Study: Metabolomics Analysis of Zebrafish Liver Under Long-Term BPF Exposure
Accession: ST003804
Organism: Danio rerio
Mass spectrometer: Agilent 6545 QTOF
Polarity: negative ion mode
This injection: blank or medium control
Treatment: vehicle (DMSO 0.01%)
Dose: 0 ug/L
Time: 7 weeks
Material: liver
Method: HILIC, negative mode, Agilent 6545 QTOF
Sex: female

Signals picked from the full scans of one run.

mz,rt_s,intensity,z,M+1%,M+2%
335.9,145,4.0e2,-,-,-
293.2,145,3.4e2,-,-,-
231.1,147,4.4e2,-,-,-
175.0,147,3.3e2,-,-,-
265.1,147,3.2e2,-,-,-
575.3,147,2.9e2,-,-,-
208.0,149,3.9e2,-,-,-
93.0,151,3.2e2,-,-,-
414.9,152,4.2e2,-,-,-
174.0,152,4.1e2,-,-,-
474.8,152,4.1e2,-,-,-
338.9,152,3.6e2,-,-,-
411.1,152,3.0e2,-,-,-
191.1,154,4.4e2,-,-,-
113.0,155,3.6e2,-,-,-
101.1,155,3.4e2,-,-,-
293.2,156,3.8e2,-,-,-
150.0,157,3.8e2,-,-,-
125.9,159,2.6e2,-,-,-
236.0,161,4.5e2,-,-,-
272.9,161,3.2e2,-,-,-
273.1,164,2.8e2,-,-,-
254.0,165,3.7e2,-,-,-
220.1,168,4.4e2,-,-,-
101.1,169,4.0e2,-,-,-
187.0,173,4.4e2,-,-,-
101.0,175,4.0e2,-,-,-
93.0,176,2.7e2,-,-,-
149.0,178,4.5e2,-,-,-
71.0,178,3.3e2,-,-,-
144.0,179,4.1e2,-,-,-
485.1,179,3.4e2,-,-,-
297.2,180,3.9e2,-,-,-
414.9,180,3.6e2,-,-,-
259.1,180,2.9e2,-,-,-
474.8,183,3.4e2,-,-,-
210.9,183,2.4e2,-,-,-
125.9,184,3.8e2,-,-,-
238.1,184,2.8e2,-,-,-
174.0,185,3.5e2,-,-,-
335.9,185,3.1e2,-,-,-
396.9,185,2.7e2,-,-,-
173.0,188,2.8e2,-,-,-
101.1,191,4.1e2,-,-,-
243.1,192,3.8e2,-,-,-
85.0,193,3.3e2,-,-,-
180.0,198,3.8e2,-,-,-
93.0,198,3.2e2,-,-,-
87.0,199,3.7e2,-,-,-
966.0,201,2.4e2,-,-,-
256.2,202,3.7e2,-,-,-
335.9,203,3.8e2,-,-,-
474.8,203,2.5e2,-,-,-
135.0,204,2.7e2,-,-,-
485.1,205,2.6e2,-,-,-
87.0,206,4.2e2,-,-,-
322.1,206,3.7e2,-,-,-
314.1,206,2.7e2,-,-,-
174.0,207,2.9e2,-,-,-
256.2,208,3.6e2,-,-,-
272.9,210,3.4e2,-,-,-
85.0,212,4.1e2,-,-,-
101.1,212,3.7e2,-,-,-
359.0,215,2.6e2,-,-,-
284.3,218,2.7e2,-,-,-
343.1,218,2.4e2,-,-,-
174.0,219,3.5e2,-,-,-
361.0,219,3.5e2,-,-,-
256.2,220,3.3e2,-,-,-
101.0,221,3.5e2,-,-,-
326.0,222,4.1e2,-,-,-
281.0,222,3.5e2,-,-,-
351.1,223,3.1e2,-,-,-
215.1,225,3.5e2,-,-,-
503.2,225,2.9e2,-,-,-
373.0,226,4.3e2,-,-,-
408.1,226,3.3e2,-,-,-
184.1,229,3.9e2,-,-,-
154.1,229,3.7e2,-,-,-
429.2,231,3.2e2,-,-,-
101.1,232,3.9e2,-,-,-
215.1,232,3.6e2,-,-,-
140.1,232,3.0e2,-,-,-
173.0,233,3.1e2,-,-,-
143.1,234,3.7e2,-,-,-
87.0,239,3.9e2,-,-,-
293.2,240,4.4e2,-,-,-
763.5,243,4.0e2,-,-,-
529.3,243,3.0e2,-,-,-
141.0,245,2.7e2,-,-,-
101.1,247,2.8e2,-,-,-
125.9,249,3.3e2,-,-,-
227.0,250,2.9e2,-,-,-
242.1,252,3.3e2,-,-,-
393.1,254,4.1e2,-,-,-
101.0,256,2.3e2,-,-,-
136.0,259,2.9e2,-,-,-
306.9,264,4.1e2,-,-,-
115.0,265,3.8e2,-,-,-
513.7,265,3.4e2,-,-,-
